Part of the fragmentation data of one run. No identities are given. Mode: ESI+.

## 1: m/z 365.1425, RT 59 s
# mass/charge,Relative intensity [%]
93.0669,70
115.0469,74
170.0571,78
189.0780,78
205.0360,81
207.8526,100
229.1229,70
250.0251,70
267.2555,74
312.9922,74
325.7146,81
349.1985,70
362.2019,81
363.2587,67

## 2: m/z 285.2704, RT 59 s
# mass/charge,Relative intensity [%]
97.0971,37
97.9886,32
109.1014,32
117.0894,49
125.0955,68
131.1065,37
139.0404,41
145.1234,69
149.1308,100
149.1556,32
153.1278,39
169.1044,36
169.9198,36
173.1497,44
177.1582,54
181.1546,42
187.1756,39
195.1847,36
201.1910,36
202.1835,32
215.1969,64
224.2021,39
239.1063,34
247.2226,56
265.2549,32
266.2534,32
268.2718,34
283.1545,49

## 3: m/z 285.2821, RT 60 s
# mass/charge,Relative intensity [%]
95.0832,55
97.0991,54
101.0581,38
103.0736,49
109.1023,71
121.1007,52
122.1016,39
125.0947,64
135.1157,57
137.1317,43
139.1084,38
145.1208,48
149.1288,55
159.1400,39
163.1457,55
167.1441,41
173.1544,48
181.1607,36
187.1675,88
191.1761,51
201.1836,100
210.1894,35
229.2105,68
233.1520,32
243.2332,58
248.2361,32
265.2551,49
267.2567,33

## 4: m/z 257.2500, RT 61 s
# mass/charge,Relative intensity [%]
95.0831,6
97.0618,9
97.0927,6
103.0751,16
109.0997,10
114.0510,6
117.0888,16
122.1059,8
125.1352,7
131.1076,6
135.1136,8
137.1432,7
139.1106,13
143.1066,6
145.1234,6
146.1262,7
149.1324,10
153.1285,19
167.1425,14
187.1630,12
188.1741,6
201.1829,10
213.9212,10
218.0263,7
219.0520,6
231.9392,6
233.2020,9
257.2460,100

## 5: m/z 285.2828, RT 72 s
# mass/charge,Relative intensity [%]
95.0840,52
97.0625,34
97.1026,45
103.0739,79
107.0861,45
111.1145,44
115.0744,39
117.0909,41
118.0971,33
121.1001,44
125.0939,74
131.1063,60
135.1173,85
145.1251,49
149.1307,82
157.1215,33
159.1375,37
173.1523,60
177.1622,34
187.1684,46
196.1860,32
201.1823,100
205.1889,30
209.1905,35
215.1985,93
219.1945,48
247.2275,72
265.2487,40

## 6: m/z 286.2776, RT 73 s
# mass/charge,Relative intensity [%]
89.0602,26
103.0743,100
109.0994,31
110.0714,27
112.0850,24
121.0993,52
125.0940,44
139.1113,25
145.1187,58
149.1341,42
157.1241,25
163.1494,49
164.9983,26
165.1605,25
173.1538,40
182.1569,30
187.1662,47
201.1896,54
211.1014,25
215.1989,41
220.2132,27
223.2031,37
229.2156,25
233.1945,36
243.0515,30
243.2302,30
247.2381,41
267.2675,48

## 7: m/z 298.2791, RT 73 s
# mass/charge,Relative intensity [%]
93.0420,6
95.0841,8
103.0755,13
111.1168,5
115.0747,6
117.0882,6
123.1188,7
124.1135,7
125.1300,5
128.1481,5
131.1020,5
149.1290,6
151.1510,5
163.0986,8
167.1453,5
207.9760,6
209.0354,8
226.2580,7
239.0880,6
239.2368,29
256.7375,6
257.2467,100
258.2536,25
259.2539,9
263.3322,7
275.2559,32
276.2584,13
295.9569,6

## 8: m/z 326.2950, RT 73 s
# mass/charge,Relative intensity [%]
96.0889,3
97.0998,2
103.0755,2
109.1015,4
111.1139,5
123.1143,4
125.0922,2
125.1337,3
131.1020,2
139.1319,3
144.1050,2
149.1314,2
154.1280,3
156.1859,3
165.1629,4
173.1696,2
183.2058,2
207.2226,3
210.1838,2
215.1987,5
223.2061,3
231.0259,3
249.2619,3
267.2677,16
285.2773,100
286.2809,20
303.2844,18
304.2917,4

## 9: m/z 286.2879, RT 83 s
# mass/charge,Relative intensity [%]
89.0564,41
97.0716,41
97.0971,41
98.1008,43
103.0757,47
105.0324,41
111.0769,77
111.1177,43
117.0945,51
123.0855,39
124.1200,51
125.1321,41
135.1141,100
139.1072,45
153.1295,39
157.1214,41
173.1522,78
181.1498,41
182.1576,41
187.1685,73
199.0226,47
201.1817,75
215.1996,71
229.0927,41
238.0958,39
243.2393,77
244.2243,67
266.1754,59

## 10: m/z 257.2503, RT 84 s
# mass/charge,Relative intensity [%]
89.0591,28
95.0854,33
97.0657,31
97.0983,36
101.0574,53
103.0740,100
107.0826,42
117.0910,88
125.0954,51
131.1058,48
135.1145,52
139.1107,75
149.1315,65
153.1281,94
159.1365,31
163.1472,51
173.1519,52
174.1572,51
177.1637,51
187.1691,57
201.1847,49
203.1131,30
213.9205,63
215.9148,31
219.2079,86
230.2497,33
233.2126,30
237.2198,32

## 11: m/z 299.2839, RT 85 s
# mass/charge,Relative intensity [%]
95.0836,9
97.1010,8
109.0998,12
111.1136,6
113.1334,8
137.1297,9
140.1184,7
141.1157,10
145.1210,10
149.1238,8
151.0066,7
181.1446,9
187.0712,8
195.1762,7
206.1961,9
221.2526,8
239.2354,11
240.2357,11
257.2455,100
258.2483,20
259.2469,5
275.2538,19
276.2692,5
283.1957,7

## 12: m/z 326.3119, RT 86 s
# mass/charge,Relative intensity [%]
97.0990,8
99.9605,5
101.0628,5
103.0712,4
110.1051,4
113.1292,5
123.1129,8
125.1320,5
131.1058,7
137.1305,4
149.1307,7
152.1556,4
157.1189,6
167.1447,4
187.1664,6
199.1656,4
201.1830,4
215.1987,5
247.2399,12
248.1423,5
248.2425,4
267.2659,23
268.2749,4
285.2772,100
285.3286,6
286.2829,22
303.2139,4
303.2861,30

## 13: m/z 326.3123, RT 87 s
# mass/charge,Relative intensity [%]
95.0858,3
97.0963,4
114.1358,3
123.1153,4
137.1290,4
144.1096,4
145.1209,3
151.0750,3
151.1469,4
153.1666,4
155.1759,4
159.1361,4
165.1589,5
173.1485,3
177.1319,4
177.1663,3
181.1580,3
201.1801,3
209.1931,4
249.2516,3
250.2593,4
267.0453,3
267.2659,13
285.2765,100
286.2797,24
287.2824,3
291.1196,4
303.2876,12

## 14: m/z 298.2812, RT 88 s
# mass/charge,Relative intensity [%]
103.0531,9
103.0731,9
114.1295,9
117.0923,9
123.1175,9
125.1342,9
139.0497,11
145.0227,8
145.1233,9
173.1497,6
177.0869,16
181.0964,8
232.1117,10
239.2347,18
240.2398,6
245.2194,8
251.2398,9
257.2461,100
258.2486,26
261.0396,11
275.2586,18
276.2608,8

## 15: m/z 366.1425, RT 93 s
# mass/charge,Relative intensity [%]
130.0635,21
149.1093,20
285.2704,20
364.2671,13
366.1375,100

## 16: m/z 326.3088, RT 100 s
# mass/charge,Relative intensity [%]
97.1010,13
103.0691,6
109.1001,15
110.1026,7
123.1199,16
127.1451,15
135.0766,8
145.1176,11
153.1323,7
163.1391,7
177.1664,7
181.1608,8
185.1916,7
193.2010,9
201.1899,9
223.2445,7
233.2077,7
261.9787,7
266.2534,8
267.2659,40
283.2636,7
285.2771,100
286.2791,25
287.2832,9
302.7642,7
303.2880,32
304.2884,17
321.1522,8

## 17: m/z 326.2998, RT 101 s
# mass/charge,Relative intensity [%]
109.1035,8
121.0996,7
131.1087,9
137.1296,5
140.0761,7
141.1661,8
153.1236,6
177.1634,6
200.8555,6
205.1925,7
212.1453,6
229.2070,7
249.1769,8
250.2678,8
267.2689,30
285.2777,100
286.2807,26
287.2844,7
303.2876,21
304.2892,5

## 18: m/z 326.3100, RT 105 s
# mass/charge,Relative intensity [%]
109.0990,5
111.1176,5
117.0902,5
121.1017,5
123.1168,8
125.0986,5
127.1505,5
153.0903,5
153.9328,6
171.1008,5
191.1613,4
202.0885,5
205.1810,4
213.1889,5
213.9821,5
215.0625,6
218.0349,6
244.2303,5
247.9856,4
249.2518,3
265.0646,4
267.2641,21
285.2762,100
286.2781,25
287.2867,7
295.2351,4
303.2836,15
320.0696,5

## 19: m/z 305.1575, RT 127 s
# mass/charge,Relative intensity [%]
110.0712,8
122.0352,29
123.0437,7
129.0994,8
130.0612,7
135.0395,12
137.0576,100
138.0613,17
139.1105,9
143.1136,9
152.0626,9
153.0731,7
156.1185,7
169.0654,7
170.0751,9
181.0616,9
205.0984,7
221.0513,8
231.1010,11
241.0881,17
243.1006,8
248.0227,7
262.1505,6
285.2750,5
303.0545,8
305.1568,57

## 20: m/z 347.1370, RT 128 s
# mass/charge,Relative intensity [%]
99.0404,7
123.0370,8
125.0590,14
130.9829,8
134.0342,7
138.0949,8
139.0391,15
140.0467,8
147.0458,8
153.0542,20
154.0635,8
155.0325,8
155.0697,8
164.0724,8
168.0924,10
170.0552,19
176.0778,7
176.0963,10
185.0803,100
186.0808,35
201.1248,16
203.0384,10
219.1286,7
221.0487,11
249.1581,8
337.1590,8
345.1015,8
347.1395,11

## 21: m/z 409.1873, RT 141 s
# mass/charge,Relative intensity [%]
110.0670,9
124.1110,9
140.0360,9
148.9879,9
149.0510,9
181.0535,9
183.0897,9
193.0764,9
194.0778,11
199.0364,9
200.1059,8
217.0789,8
220.1036,8
228.0975,8
229.1105,8
233.1621,10
250.1253,9
251.1336,8
261.1552,10
283.0049,10
302.0999,9
309.1520,9
315.2045,11
372.3284,8
375.1484,9
407.1830,6
409.1818,100

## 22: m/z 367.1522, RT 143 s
# mass/charge,Relative intensity [%]
117.0944,6
121.0951,7
127.0720,6
130.0635,7
136.0726,6
159.0786,8
165.0873,8
169.0964,6
171.0981,6
173.1248,6
206.1132,6
207.1134,6
223.1076,6
243.0880,5
251.1136,6
279.1683,7
293.1719,6
295.1735,7
323.1572,6
351.1281,8
352.1355,7
365.1354,100
367.1470,14

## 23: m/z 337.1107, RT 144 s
# mass/charge,Relative intensity [%]
95.0974,100
120.0790,59
173.0934,70
185.1183,74
209.0435,96
220.1331,74
237.0322,93
247.2472,78
249.0605,85
275.1435,78
315.0699,56
335.1243,52

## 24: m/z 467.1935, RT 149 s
# mass/charge,Relative intensity [%]
95.0528,5
101.0667,5
129.0994,6
143.1137,7
143.9879,5
145.0778,5
151.0359,5
180.0972,7
193.0903,5
199.0589,7
223.0899,7
259.0871,6
336.1191,7
337.1077,6
360.2668,5
392.1312,6
446.2414,7
459.2409,5
464.2562,4
465.2208,5
467.1869,100

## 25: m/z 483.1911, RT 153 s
# mass/charge,Relative intensity [%]
111.0580,77
120.0785,81
129.1018,77
132.1077,88
133.0600,100
134.0480,88
138.1322,81
157.0616,77
235.0806,81
271.1242,58
297.1275,77
316.1150,92
327.0793,73
349.2245,77
367.2288,88
375.1346,96
382.6656,88
391.0730,96
405.2311,73
417.2090,85
421.1370,81
469.2823,73
480.2602,50
481.2316,88

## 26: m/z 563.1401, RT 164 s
# mass/charge,Relative intensity [%]
110.0670,12
136.0742,20
155.0658,12
187.1364,14
221.1344,12
241.1424,12
293.0903,12
301.0746,14
314.2013,13
326.2023,13
331.1765,15
340.6981,15
352.0871,12
354.2093,12
368.6891,15
368.9832,12
441.9802,12
455.2530,12
462.2494,14
535.7963,14
537.9752,15
543.2983,100
544.3004,32
551.0253,15
560.3206,29
561.2306,17
561.3463,15
563.1429,33

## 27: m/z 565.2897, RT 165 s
# mass/charge,Relative intensity [%]
143.0804,8
182.0824,9
183.0872,8
203.1240,9
237.1140,8
245.0826,12
271.0926,8
273.0996,8
323.1508,8
327.0613,10
337.1084,12
343.8542,10
346.1045,12
366.1551,8
397.2344,9
424.7104,8
477.9313,10
492.2939,9
520.2770,21
521.2848,11
534.2561,8
544.0660,8
556.2451,8
556.6403,8
558.9317,9
562.9813,10
563.1460,12
565.2816,100

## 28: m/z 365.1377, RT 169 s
# mass/charge,Relative intensity [%]
106.0495,8
107.0510,6
121.0383,8
122.0444,7
167.0694,24
168.0717,9
175.1082,7
177.0552,6
192.0677,8
197.0332,6
204.0775,7
207.1136,7
219.0137,7
222.0725,6
223.0661,6
227.0629,9
234.0817,6
244.8802,8
251.1390,8
268.1348,6
285.2672,6
294.1056,6
309.7013,7
345.1936,7
347.1338,6
351.2111,7
361.2147,6
365.1346,100

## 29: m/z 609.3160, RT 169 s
# mass/charge,Relative intensity [%]
182.0690,5
186.1288,5
217.0527,4
241.0469,4
252.0915,5
254.1000,4
255.1501,4
273.0208,4
282.1863,4
293.1416,6
296.1584,4
303.0530,6
313.1433,4
325.1406,4
325.2002,4
365.1304,5
461.0963,5
472.2328,5
483.2356,4
503.2679,4
510.0028,5
540.2700,5
589.3286,7
591.2206,4
607.2274,8
607.3018,4
607.3519,5
609.3094,100

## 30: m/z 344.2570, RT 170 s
# mass/charge,Relative intensity [%]
105.0330,11
109.0246,7
110.0333,7
115.0575,6
121.0349,7
121.0668,6
125.0233,11
137.0594,6
153.0494,11
155.0677,6
155.0895,6
163.0763,19
164.0756,20
181.0485,100
182.0505,6
185.1653,9
199.0590,11
217.0908,11
222.0460,7
224.9707,6
241.0778,6
253.0394,6
311.1867,9
318.0811,7
325.0901,20
325.1334,6
326.0951,10
327.0938,7

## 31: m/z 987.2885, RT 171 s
# mass/charge,Relative intensity [%]
151.0335,3
154.0538,3
172.0698,3
181.0478,9
182.0488,9
188.0488,3
300.1786,4
306.9750,3
321.0595,3
326.0842,4
335.0668,3
343.0977,7
344.1016,4
348.2072,3
350.1093,3
366.0944,3
449.3087,3
475.1169,6
489.1197,4
491.1478,4
502.6037,3
505.1324,100
506.1353,23
506.5361,4
507.1310,10
509.6169,3
656.4791,4
765.3017,3

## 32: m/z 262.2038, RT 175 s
# mass/charge,Relative intensity [%]
111.0122,5
118.9433,5
125.0964,5
127.1091,13
129.0192,5
139.1130,5
154.0757,7
163.0311,7
167.1373,7
175.9774,6
182.1040,100
183.1099,6
184.1061,6
189.9934,5
191.1438,7
197.1142,5
201.0802,9
209.1513,22
219.0894,8
221.1432,5
224.0858,6
226.1530,5
227.1624,22
229.1708,6
235.0619,9
237.0952,8
256.1449,5
260.1494,14

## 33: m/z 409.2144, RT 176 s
# mass/charge,Relative intensity [%]
111.0089,11
113.0267,13
131.0353,24
147.0337,11
149.0450,17
150.0529,10
157.0575,14
165.0466,9
175.0580,12
185.1112,23
186.1180,8
188.9823,11
193.0777,10
219.0873,17
247.0832,100
248.0877,26
250.2042,9
264.0906,9
265.0923,46
266.0936,13
267.0942,15
272.1149,10
299.0911,9
315.0990,8
332.1834,9
363.2002,20
364.2033,15
368.1438,8

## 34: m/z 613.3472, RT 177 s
# mass/charge,Relative intensity [%]
120.0796,68
181.0992,68
217.1348,89
227.1049,82
232.0270,68
233.0730,75
235.0928,71
251.0792,68
263.0900,86
271.0828,64
289.1116,71
308.1604,100
369.2164,86
391.2078,75
411.1881,71
480.5819,71
485.8789,68
610.3242,75
611.1824,68
611.2952,68
611.4085,75

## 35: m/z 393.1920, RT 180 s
# mass/charge,Relative intensity [%]
98.9750,100
110.0692,71
117.0730,93
127.0386,82
140.0408,86
149.0172,68
151.1093,79
151.9977,68
172.0332,68
177.0870,89
207.0107,68
209.0696,68
209.1185,86
226.0825,75
247.0286,75
249.1321,89
252.0568,86
254.0809,68
296.0455,96
351.8822,68
372.1293,75
391.2104,64

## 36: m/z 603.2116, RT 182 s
# mass/charge,Relative intensity [%]
118.0840,3
137.0581,5
161.0836,3
167.0717,4
184.0461,3
185.0400,3
191.1009,3
197.0797,3
205.0818,3
206.0886,3
217.0798,5
235.1030,4
247.1317,3
253.0805,3
265.1037,4
266.1156,6
272.0853,4
331.1194,7
402.1583,3
428.0233,3
442.1059,3
477.2144,3
519.6658,7
555.3932,3
600.2021,4
600.6904,5
601.2005,5
603.2054,100

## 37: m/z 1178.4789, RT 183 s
# mass/charge,Relative intensity [%]
167.0728,3
173.0587,5
180.0827,2
185.0373,3
190.0615,6
191.0624,3
205.0843,16
206.0856,3
217.0866,3
219.0976,3
223.0890,3
235.0945,6
265.1067,16
266.1090,3
339.0945,3
383.1507,3
401.1589,8
402.1536,3
419.1677,17
420.1679,5
425.1161,4
441.1452,5
598.2476,18
599.2524,8
600.2539,3
603.2067,100
604.2103,21
890.8179,6

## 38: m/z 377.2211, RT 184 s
# mass/charge,Relative intensity [%]
97.0988,11
105.0691,4
107.0831,13
125.0943,16
150.0688,5
151.0799,5
161.1391,4
167.0654,4
171.1008,100
172.1051,15
179.0684,7
183.1006,4
185.1114,5
186.1180,4
189.1111,75
189.1463,4
190.1158,13
191.1082,4
194.1610,3
241.1395,4
242.1810,4
248.1394,26
249.1423,5
258.9720,3
305.1314,4
343.1467,4
374.8958,4
375.1776,9

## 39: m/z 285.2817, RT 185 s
# mass/charge,Relative intensity [%]
103.0747,72
109.0993,43
113.0974,34
117.0893,69
121.0989,75
123.1163,32
129.0904,40
131.0995,37
135.1170,92
139.1098,57
145.0515,34
145.1194,34
149.1311,35
154.1598,38
163.1511,66
167.1476,35
169.9714,32
173.1525,43
187.1728,45
198.0308,38
201.1818,54
215.1974,63
217.1815,35
226.0245,38
247.2209,46
251.1218,35
265.2561,48
283.1499,100

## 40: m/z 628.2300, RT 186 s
# mass/charge,Relative intensity [%]
133.0645,10
151.0349,9
153.0198,26
177.0558,15
178.0597,9
200.1178,10
209.0842,10
218.0526,10
245.0396,9
254.9975,10
261.0782,10
263.1253,10
267.9720,10
281.0661,9
303.0877,100
304.0929,11
328.1479,10
343.1171,13
365.1665,9
374.1339,10
413.1070,17
431.1335,11
449.1427,24
450.1422,12
465.1393,11
476.1131,19
477.1056,10
611.2046,16

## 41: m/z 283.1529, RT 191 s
# mass/charge,Relative intensity [%]
103.0721,9
103.0955,8
105.0344,10
113.0742,9
113.1334,9
123.0392,8
125.0974,8
134.1055,10
135.0765,8
135.1162,17
139.1109,14
165.1283,8
171.1373,9
173.1484,10
179.1752,8
187.0820,9
201.9191,9
202.0264,11
205.0928,9
205.1753,9
205.1953,14
213.0845,10
227.0868,8
227.1378,9
237.0752,10
253.0818,17
254.0809,10
283.1497,100

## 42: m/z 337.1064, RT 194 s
# mass/charge,Relative intensity [%]
129.0229,8
142.1238,7
149.0052,9
157.0817,7
221.1170,7
322.0616,7
335.1217,7
335.1848,15
337.1032,100

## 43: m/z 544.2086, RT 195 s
# mass/charge,Relative intensity [%]
110.0358,12
125.0597,6
133.0829,7
138.0249,6
139.0391,6
153.0541,21
154.0583,20
171.0659,7
181.0486,100
182.0551,19
185.0808,19
195.1292,7
199.0598,27
222.0787,6
228.1314,6
233.0760,14
235.1386,6
275.0885,7
337.1028,31
337.1977,6
343.1011,43
344.1042,7
371.2243,8
409.2354,6
415.2620,7
438.1563,6
498.4847,10
507.9961,8

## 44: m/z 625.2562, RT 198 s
# mass/charge,Relative intensity [%]
97.0638,6
127.0408,6
137.0734,6
138.0308,7
140.0457,12
153.0545,15
181.0480,100
182.0527,11
183.0490,7
189.0861,7
199.0556,11
200.0616,9
201.1204,6
225.0691,7
247.1280,20
265.1440,49
266.1442,12
312.1870,7
327.1614,7
337.0968,10
343.0983,40
344.1021,12
408.8852,7
466.2077,6
492.3115,7
520.2548,7
590.2443,7
622.9114,6

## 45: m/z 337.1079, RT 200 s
# mass/charge,Relative intensity [%]
91.0544,5
95.0587,5
121.0646,7
127.0340,7
195.0485,5
221.0780,5
235.0378,5
236.0173,6
239.0877,5
246.1295,6
247.1723,5
277.1326,5
284.1065,5
285.7443,7
300.1387,5
301.1092,5
313.0623,5
326.0948,6
335.1412,4
335.1805,23
335.3141,6
337.1036,100

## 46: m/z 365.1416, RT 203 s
# mass/charge,Relative intensity [%]
123.0832,51
125.0608,47
136.0788,41
139.0519,45
142.9448,51
165.0669,39
165.0950,43
174.0888,39
176.0776,37
179.0368,37
185.1129,37
221.1059,39
228.9059,39
240.1308,37
243.0955,74
251.1210,74
285.1159,82
291.1534,90
309.1631,100
309.2062,41
322.1058,41
323.1215,45
326.1305,37
342.0204,43
349.2012,35
350.1815,41
363.1354,31
363.2052,35

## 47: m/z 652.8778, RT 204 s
# mass/charge,Relative intensity [%]
156.0712,27
177.1132,74
197.0944,29
201.0919,31
201.1201,27
205.0462,27
221.1476,34
232.1283,29
237.1362,48
251.0820,28
272.1735,28
317.1641,27
337.1042,84
337.1460,42
349.1846,50
351.2084,27
481.2501,34
525.2941,57
555.3081,35
563.6741,29
606.3349,27
633.8651,49
641.8800,70
642.8834,36
644.8586,35
647.9985,31
650.3947,94
650.8925,100

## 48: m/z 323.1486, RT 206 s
# mass/charge,Relative intensity [%]
94.0476,8
139.1130,8
146.0757,10
180.0785,11
193.0296,10
201.0978,9
207.0999,9
220.0771,10
223.0929,8
224.1245,8
228.0556,11
229.1588,9
237.1456,8
267.2632,7
272.0557,13
285.2786,8
290.1841,8
293.2231,8
303.1714,10
303.2906,8
321.1033,11
321.1776,12
323.1443,100

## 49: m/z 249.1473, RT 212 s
# mass/charge,Relative intensity [%]
111.0832,8
126.9848,8
141.0709,9
179.0689,9
203.0226,8
217.0997,8
233.1156,8
247.0833,11
249.1443,100

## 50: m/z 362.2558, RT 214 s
# mass/charge,Relative intensity [%]
95.0645,17
105.0325,56
106.0362,23
107.0346,20
115.0873,23
131.0494,21
146.0997,17
163.0742,100
165.0823,17
167.0679,17
185.0291,18
185.1211,17
216.1806,19
229.1196,18
232.0753,20
233.0759,17
233.0994,18
237.0874,19
240.1602,20
251.1968,28
281.2218,22
284.6898,19
304.1146,23
308.1867,19
308.2288,20
318.2121,20
325.1978,18
326.2328,32

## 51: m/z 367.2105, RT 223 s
# mass/charge,Relative intensity [%]
127.0408,7
153.0536,7
182.0396,6
191.0666,5
195.0997,15
196.1053,7
198.0421,7
225.1036,4
243.0942,5
251.0667,7
262.1331,6
280.1582,6
331.1839,5
348.0774,6
348.2138,5
365.1342,100
365.1942,16
367.2159,30

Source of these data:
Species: Homo sapiens
Instrument: maXis
Material: skin swab
Project: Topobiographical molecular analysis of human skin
